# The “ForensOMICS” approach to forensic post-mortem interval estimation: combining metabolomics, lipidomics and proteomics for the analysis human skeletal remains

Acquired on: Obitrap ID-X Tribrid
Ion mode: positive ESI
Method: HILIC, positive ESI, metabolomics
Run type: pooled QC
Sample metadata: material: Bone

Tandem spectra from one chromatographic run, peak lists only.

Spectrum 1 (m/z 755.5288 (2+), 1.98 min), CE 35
131.069 10
133.085 100
173.459 27
177.111 42
199.124 14
221.137 37
221.639 12
229.651 11
265.164 17
313.309 19
341.776 12
357.335 23
747.016 11
747.519 14
755.528 34
960.593 14
1004.615 10
1360.940 13

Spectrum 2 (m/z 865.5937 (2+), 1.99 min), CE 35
147.340 14
147.349 13
147.359 16
147.368 17
173.457 17
173.465 17
177.111 67
221.137 27
229.651 13
309.190 14
313.308 14
775.008 13
857.078 26
865.598 100
1224.747 14
1268.769 13
1404.960 13
1537.072 13

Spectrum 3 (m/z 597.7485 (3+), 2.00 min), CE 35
146.730 23
173.457 100
175.096 26
177.112 59
177.620 24
185.478 25
192.125 29
221.138 43
245.869 26
251.018 26
252.078 28
262.353 34
265.164 42
281.151 30
336.243 25
843.061 30
1055.897 29
1557.732 33

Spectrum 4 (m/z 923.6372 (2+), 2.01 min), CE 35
173.464 100
177.112 75
183.282 24
221.138 45
222.976 23
289.528 25
341.341 32
537.748 25
559.632 23
579.942 30
595.935 27
671.829 24
892.143 25
916.132 28
945.662 23
1033.753 27
1179.127 27
1783.667 27

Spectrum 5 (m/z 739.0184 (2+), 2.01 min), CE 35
133.085 75
159.692 7
172.452 7
173.455 36
173.464 100
177.111 45
214.456 8
221.138 15
247.381 8
269.755 8
307.703 12
341.339 11
353.217 9
364.772 9
559.567 10
752.626 9
789.532 10
1433.002 21

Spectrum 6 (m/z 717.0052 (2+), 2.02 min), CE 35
133.085 100
173.459 47
173.466 22
177.111 43
217.034 15
221.137 18
222.781 14
265.164 15
286.085 15
353.217 15
368.762 15
387.163 20
724.142 15
760.149 19
760.801 18
944.852 14
1128.591 18
1409.918 24

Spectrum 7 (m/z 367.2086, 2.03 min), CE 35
68.944 6
69.922 6
93.003 7
169.938 8
211.991 7
245.779 7
300.279 7
315.232 8
319.223 10
349.200 8
367.209 100

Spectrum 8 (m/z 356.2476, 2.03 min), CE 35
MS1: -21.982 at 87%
81.069 2
94.880 2
114.088 2
132.131 2
162.142 2
184.837 2
204.073 2
276.232 2
293.210 4
344.321 2
356.248 100

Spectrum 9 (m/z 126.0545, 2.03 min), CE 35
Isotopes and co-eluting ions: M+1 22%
53.038 9
53.040 2
54.034 4
55.018 2
55.054 2
56.049 5
57.033 2
64.953 1
68.997 2
70.065 2
71.012 7
73.916 1
80.049 4
81.033 5
98.060 1
108.044 4
109.028 3
126.054 100

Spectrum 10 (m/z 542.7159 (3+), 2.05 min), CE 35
173.460 54
177.111 100
199.124 16
221.138 33
226.831 11
239.148 12
244.679 12
309.191 12
328.190 13
348.767 16
371.705 14
532.926 12
658.691 15
981.960 13
1302.741 16
1311.369 16
1363.672 13
1517.028 15

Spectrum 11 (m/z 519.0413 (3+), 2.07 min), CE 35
133.085 100
173.460 47
177.111 50
199.124 20
221.137 34
229.650 8
243.151 15
265.163 10
327.199 7
341.340 8
353.216 9
385.367 7
459.279 8
547.330 9
591.357 8
679.407 7
696.436 8
770.045 6

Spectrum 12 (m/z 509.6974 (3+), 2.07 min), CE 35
131.070 7
133.085 100
134.088 10
155.098 6
173.463 27
175.095 8
177.111 65
199.124 17
221.137 31
243.150 9
243.652 10
265.163 9
309.189 8
311.205 7
313.309 11
327.199 7
591.356 7
1026.264 6

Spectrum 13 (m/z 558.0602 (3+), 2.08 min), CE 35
155.026 11
165.090 12
166.134 11
173.462 100
177.111 46
199.125 16
221.137 13
306.056 10
333.883 10
604.816 12
627.344 12
652.408 10
696.437 12
848.746 11
867.220 16
993.599 19
1443.722 15
1641.775 12

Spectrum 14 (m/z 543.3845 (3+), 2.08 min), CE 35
143.986 8
155.098 12
165.641 9
173.461 100
177.111 46
202.980 10
221.137 39
223.624 10
276.988 12
309.190 10
367.098 11
775.005 11
881.819 11
897.227 12
1084.476 11

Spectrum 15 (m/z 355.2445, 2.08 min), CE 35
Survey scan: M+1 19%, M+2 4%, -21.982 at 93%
173.464 2
355.244 100

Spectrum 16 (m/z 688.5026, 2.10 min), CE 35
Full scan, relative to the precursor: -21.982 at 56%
89.059 3
279.231 3
355.244 98
356.248 100

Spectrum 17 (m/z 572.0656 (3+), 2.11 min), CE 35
173.463 100
177.111 76
199.124 38
221.138 53
221.639 14
235.882 11
243.151 22
265.163 19
317.528 12
327.198 12
341.341 24
385.367 23
562.908 26
563.414 16
782.048 13
904.692 17
1186.177 15
1649.560 13

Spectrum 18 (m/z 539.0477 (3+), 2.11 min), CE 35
134.089 24
173.463 11
177.111 100
178.115 25
199.124 23
199.626 17
221.138 46
221.639 15
222.140 14
229.651 11
243.151 11
283.175 10
309.191 13
313.310 13
327.200 21
353.217 14
357.337 11
636.387 12

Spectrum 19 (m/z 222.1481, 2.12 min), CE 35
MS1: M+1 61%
92.049 6
93.057 34
94.065 6
106.065 21
107.072 4
120.080 11
134.096 5
176.143 29
204.137 100
222.148 75

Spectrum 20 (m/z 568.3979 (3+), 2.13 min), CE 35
173.463 29
177.111 100
178.115 16
199.124 31
199.626 15
221.137 58
221.639 13
243.151 12
243.652 12
251.664 11
265.164 14
266.167 11
309.189 11
313.309 16
358.337 11
570.452 11
636.388 12
785.490 11

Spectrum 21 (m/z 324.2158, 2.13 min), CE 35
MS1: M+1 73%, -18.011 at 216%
122.059 7
123.067 4
136.075 4
165.114 3
204.137 4
260.200 3
288.194 25
306.205 100
324.215 14

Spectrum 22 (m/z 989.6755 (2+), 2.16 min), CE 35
173.462 27
177.111 57
191.224 15
217.199 17
221.137 32
263.016 18
341.338 19
385.367 26
386.914 17
520.510 18
589.042 17
713.462 20
713.793 18
989.673 100
1621.963 18
1848.871 25

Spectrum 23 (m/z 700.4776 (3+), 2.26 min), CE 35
173.459 11
177.111 100
199.124 21
221.137 52
243.151 17
251.663 11
309.190 16
313.308 23
341.777 12
353.216 15
357.334 15
363.788 11
683.526 19
700.481 13
811.491 12
887.607 12
910.121 14
960.589 12

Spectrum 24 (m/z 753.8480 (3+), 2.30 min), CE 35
173.459 100
173.469 17
175.096 14
177.103 12
177.111 80
199.124 30
221.137 51
229.651 12
243.150 19
251.664 12
265.163 15
309.188 14
353.215 11
385.366 22
753.843 24
1004.609 12
1012.184 11
1136.706 13

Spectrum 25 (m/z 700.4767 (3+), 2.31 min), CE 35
173.460 100
177.111 45
221.137 25
251.664 10
265.164 12
309.189 12
313.309 18
452.000 10
670.523 11
683.396 10
683.530 15
754.053 10
767.322 10
887.615 11
953.645 17
1219.872 10
1344.247 11
1792.845 10

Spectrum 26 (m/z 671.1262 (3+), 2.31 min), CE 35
170.590 14
173.462 100
173.609 13
177.111 60
221.138 25
300.392 21
476.311 23
483.809 17
553.193 19
969.039 21
1298.723 24
1795.951 27
1891.155 26

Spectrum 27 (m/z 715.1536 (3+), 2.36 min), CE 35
173.463 43
177.111 100
221.137 71
227.768 19
229.651 23
236.599 24
243.149 27
313.310 27
396.414 24
483.078 25
718.963 25
760.961 25
878.761 29
1591.055 30

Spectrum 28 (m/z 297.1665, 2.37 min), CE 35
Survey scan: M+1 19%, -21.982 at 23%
70.065 3
81.069 4
91.091 3
214.898 4
273.167 3
297.166 100

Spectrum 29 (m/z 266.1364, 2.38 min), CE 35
163.963 25
180.157 24
230.153 38
248.163 100

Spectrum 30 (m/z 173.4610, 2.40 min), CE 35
70.065 100
77.966 37
88.935 33
89.881 34
128.070 72

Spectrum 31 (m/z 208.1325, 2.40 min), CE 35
93.057 15
106.065 11
146.103 5
162.127 10
190.122 26
208.132 100

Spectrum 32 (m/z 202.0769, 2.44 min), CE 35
56.053 3
61.942 3
86.914 3
98.883 3
178.071 3
202.077 100

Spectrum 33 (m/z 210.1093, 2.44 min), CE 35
55.925 68
111.091 100
150.091 62
164.871 66
210.111 83

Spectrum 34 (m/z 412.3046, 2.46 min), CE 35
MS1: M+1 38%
81.057 14
87.043 19
105.092 13
138.127 26
147.923 10
179.075 13
205.226 12
208.180 12
264.065 11
412.305 100

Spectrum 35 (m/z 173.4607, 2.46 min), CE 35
61.066 98
78.043 87
85.075 91
96.992 84
142.862 92
166.056 100

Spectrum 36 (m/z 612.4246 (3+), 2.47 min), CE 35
147.343 70
147.352 64
147.361 82
147.370 52
147.378 49
173.462 99
177.111 97
227.959 52
242.100 46
296.151 49
309.136 50
428.602 55
484.939 57
508.091 48
595.475 100
919.147 60
1017.940 61
1164.196 53

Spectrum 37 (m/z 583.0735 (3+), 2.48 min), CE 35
147.336 50
147.345 75
147.353 74
147.362 100
152.008 51
162.504 48
173.460 81
177.111 76
282.298 53
292.994 57
311.251 50
353.024 52
399.953 52
965.051 57
1042.788 59
1145.549 57
1173.660 59
1724.802 63

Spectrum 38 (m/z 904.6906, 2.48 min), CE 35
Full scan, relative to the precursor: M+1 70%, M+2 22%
110.012 41
114.871 44
133.085 99
139.843 54
140.147 49
153.083 50
153.156 64
313.245 67
388.338 71
432.713 67
606.553 100
888.670 97

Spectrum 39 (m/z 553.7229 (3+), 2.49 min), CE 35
173.455 26
173.464 100
177.111 21
199.125 20
201.112 16
221.138 24
244.781 17
285.008 21
287.426 18
303.456 20
355.068 37
371.100 28
424.642 21
499.025 19
536.461 18
1128.695 21
1334.137 20
1572.013 20

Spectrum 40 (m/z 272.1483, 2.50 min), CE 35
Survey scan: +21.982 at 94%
81.033 100
94.113 51
114.054 94
119.978 54
124.941 55
127.879 57
155.146 53
168.132 45
193.122 65
236.127 64
272.145 51

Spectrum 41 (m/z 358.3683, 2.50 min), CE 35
86.096 100
89.059 75
125.872 62
159.185 50
173.018 49
200.817 60
264.145 61
297.298 64
331.803 60
358.368 67

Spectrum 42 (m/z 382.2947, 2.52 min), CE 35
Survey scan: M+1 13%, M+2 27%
82.872 13
86.060 27
96.080 13
114.115 12
180.104 12
193.107 12
196.134 11
206.890 11
211.151 12
264.300 11
382.295 100

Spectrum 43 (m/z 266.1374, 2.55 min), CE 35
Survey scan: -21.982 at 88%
192.016 84
199.773 98
227.243 88
266.137 100

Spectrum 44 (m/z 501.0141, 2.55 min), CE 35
116.052 50
117.090 100
120.963 40
175.132 60
229.229 46
280.704 41
301.237 44
320.692 43
348.211 44

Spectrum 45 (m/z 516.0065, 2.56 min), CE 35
74.788 46
75.480 48
86.096 64
87.323 63
91.411 47
92.347 52
93.258 45
102.604 50
105.311 50
105.419 46
112.622 49
173.462 100
276.217 49

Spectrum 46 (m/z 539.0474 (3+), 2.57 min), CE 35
147.347 60
147.356 100
147.364 62
147.373 77
173.457 97
173.465 73
177.111 83
279.580 57
341.695 62
423.491 56
444.538 56
471.992 59
571.257 63
805.855 64
904.622 63
1331.600 58
1336.713 70
1405.483 65

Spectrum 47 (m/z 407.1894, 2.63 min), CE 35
124.039 44
127.830 50
141.089 46
169.085 43
192.884 40
329.350 48
365.848 50
389.283 78
407.191 100

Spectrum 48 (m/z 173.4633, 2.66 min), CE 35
86.096 100
87.988 35
114.091 38
136.845 43

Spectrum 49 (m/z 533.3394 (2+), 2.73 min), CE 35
102.067 7
131.070 9
133.085 100
155.098 10
173.465 10
175.096 7
177.111 59
199.124 20
221.137 37
243.151 13
265.163 9
516.311 10
516.814 9
679.407 6
723.438 6
767.460 9
784.490 7
829.510 7

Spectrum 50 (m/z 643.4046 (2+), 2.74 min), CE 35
133.085 100
173.462 9
175.096 14
177.111 46
199.125 20
221.137 35
229.650 9
243.151 9
265.164 11
283.173 9
314.268 10
397.242 9
634.889 11
916.561 10
960.593 15
1005.622 10
1048.645 11
1049.659 8

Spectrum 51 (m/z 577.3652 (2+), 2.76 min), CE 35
117.091 8
131.070 9
133.085 100
134.089 13
147.354 9
147.363 9
173.458 8
177.111 39
199.124 14
199.627 8
221.137 17
221.639 9
243.150 11
243.652 7
283.175 6
680.407 6
785.124 6
1026.641 7

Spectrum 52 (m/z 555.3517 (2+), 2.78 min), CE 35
133.085 72
173.461 100
177.111 33
224.170 11
263.485 13
269.035 13
271.423 13
307.308 13
356.802 13
375.752 14
376.326 13
471.881 12
755.146 14
786.822 15
915.094 13
1044.057 12
1059.435 14
1097.631 12

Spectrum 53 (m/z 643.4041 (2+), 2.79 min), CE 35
117.090 7
131.070 7
133.085 100
177.111 47
199.124 17
207.638 8
221.137 36
229.651 9
243.150 10
265.164 8
309.190 10
353.216 9
634.891 7
635.395 7
643.402 8
960.591 10
1004.613 8
1048.647 8

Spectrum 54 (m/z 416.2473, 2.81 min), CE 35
72.080 100
86.096 29
153.967 30
256.128 54
347.392 29
397.776 33

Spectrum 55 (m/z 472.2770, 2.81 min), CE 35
86.096 100
176.064 70
192.098 73
202.929 73
292.828 72

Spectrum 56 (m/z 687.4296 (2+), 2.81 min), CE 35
131.069 9
133.085 100
147.333 11
147.342 11
147.354 11
147.362 13
147.373 10
147.381 9
160.432 11
173.463 13
175.095 10
177.111 34
199.124 12
221.137 30
382.074 11
432.971 10
684.115 11
979.843 11

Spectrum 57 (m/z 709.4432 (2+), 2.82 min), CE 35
129.211 6
130.142 5
131.069 7
133.085 100
152.707 6
173.462 30
175.095 9
177.111 30
182.386 7
203.428 8
212.172 8
221.137 11
228.533 8
245.728 8
309.914 9
952.449 9
1085.398 9
1107.339 9

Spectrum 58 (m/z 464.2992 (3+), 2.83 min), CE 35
124.080 7
131.070 6
133.085 100
155.099 9
173.454 7
173.464 12
177.111 48
199.125 20
199.626 6
221.137 38
243.151 12
265.164 10
281.482 6
283.174 6
447.404 25
464.302 14
591.356 7
635.386 10

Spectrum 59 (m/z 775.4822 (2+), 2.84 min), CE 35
133.085 100
173.456 18
173.465 20
175.096 8
177.111 35
199.125 20
215.010 8
221.137 24
387.336 9
528.123 9
543.136 10
599.112 10
766.331 9
1003.635 8
1092.672 10
1249.775 11
1258.936 9
1265.503 10

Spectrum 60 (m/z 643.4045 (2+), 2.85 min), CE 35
131.069 9
133.085 100
173.462 60
175.096 10
177.111 60
199.124 9
221.137 27
243.151 14
251.663 8
265.164 8
397.243 8
634.892 9
635.390 11
917.566 9
960.585 9
1005.623 8
1092.670 10
1262.833 8

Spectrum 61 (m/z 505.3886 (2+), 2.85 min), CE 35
133.085 92
173.463 100
177.111 43
199.202 15
221.137 44
295.417 15
335.378 17
354.035 16
362.221 53
362.723 21
365.274 15
547.462 20
598.154 18
664.744 18
725.618 19
732.285 20
771.826 17
772.607 20

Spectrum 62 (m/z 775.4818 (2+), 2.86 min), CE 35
131.069 10
133.085 100
173.458 28
175.096 11
177.111 28
221.137 19
426.151 8
443.420 9
520.333 9
697.538 8
767.972 16
777.562 14
872.532 9
1094.670 9
1138.702 13
1183.736 10
1493.863 12
1494.868 9

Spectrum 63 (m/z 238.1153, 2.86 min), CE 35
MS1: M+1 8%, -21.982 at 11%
96.118 6
114.110 6
124.007 7
138.093 8
178.059 8
192.138 8
220.132 36
238.115 100

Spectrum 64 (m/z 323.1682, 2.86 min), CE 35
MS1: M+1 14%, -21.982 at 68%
62.914 4
70.065 12
70.968 4
77.931 4
98.059 7
126.054 5
134.855 4
169.097 4
273.169 4
323.168 100

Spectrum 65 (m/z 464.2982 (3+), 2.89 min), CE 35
133.085 96
146.919 15
150.262 18
153.066 15
173.462 98
177.111 38
195.122 26
222.999 20
246.908 23
260.345 21
349.698 21
350.874 22
360.480 23
447.403 100
464.300 72
572.454 24
605.335 22
952.471 23

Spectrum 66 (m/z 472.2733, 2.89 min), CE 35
70.065 42
72.080 100
95.857 36
227.138 41
262.120 36
284.160 78
285.163 46
355.196 64
356.200 73
384.343 40

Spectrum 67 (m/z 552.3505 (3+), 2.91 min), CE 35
155.098 20
173.463 20
175.096 16
177.111 100
178.115 14
199.124 28
207.637 11
221.137 73
221.639 19
231.239 11
243.151 18
265.163 25
327.200 11
353.215 11
562.840 11
679.411 11
812.492 15
950.530 11

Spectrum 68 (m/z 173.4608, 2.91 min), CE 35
59.733 13
61.860 14
70.065 16
77.283 16
83.866 14
86.143 12
104.646 12
114.091 96
136.602 13
139.307 14
170.518 14
173.462 100

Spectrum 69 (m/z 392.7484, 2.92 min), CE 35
72.080 100
78.057 74
108.877 72
144.152 93
307.247 93

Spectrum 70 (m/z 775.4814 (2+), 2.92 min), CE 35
133.085 100
173.459 47
177.111 35
185.638 7
201.529 7
203.912 7
210.310 8
221.137 14
223.979 8
265.576 7
510.906 9
522.591 9
672.410 9
775.480 9
941.820 11
1014.142 10
1100.699 8
1354.638 9

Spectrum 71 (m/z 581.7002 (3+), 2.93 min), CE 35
165.864 9
173.454 22
173.464 100
175.096 11
177.111 41
199.124 12
221.138 28
243.151 11
265.164 12
273.677 9
285.850 11
296.244 9
298.851 9
358.975 10
804.634 10
811.484 13
960.592 12
1551.309 14

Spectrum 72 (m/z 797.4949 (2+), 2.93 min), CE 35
133.085 63
173.456 100
173.466 75
177.112 15
206.057 16
221.138 14
223.889 12
255.457 12
276.715 12
335.934 14
337.090 16
385.091 13
408.991 14
511.614 12
681.267 14
684.364 13
755.125 12
931.641 14

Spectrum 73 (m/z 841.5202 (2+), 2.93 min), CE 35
147.341 60
147.351 46
147.360 75
147.367 58
147.376 51
147.385 41
173.463 75
177.111 100
186.414 42
268.004 43
380.284 51
388.599 43
541.677 44
586.907 46
699.108 44
940.659 51
1014.125 61
1392.904 55

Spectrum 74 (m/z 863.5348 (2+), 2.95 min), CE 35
147.340 17
147.349 17
147.358 22
147.375 15
173.462 28
175.096 24
177.111 100
199.124 20
221.138 39
243.150 17
855.012 17
855.525 20
863.533 42
1024.040 15
1180.729 16
1312.788 20
1340.803 16
1400.826 16
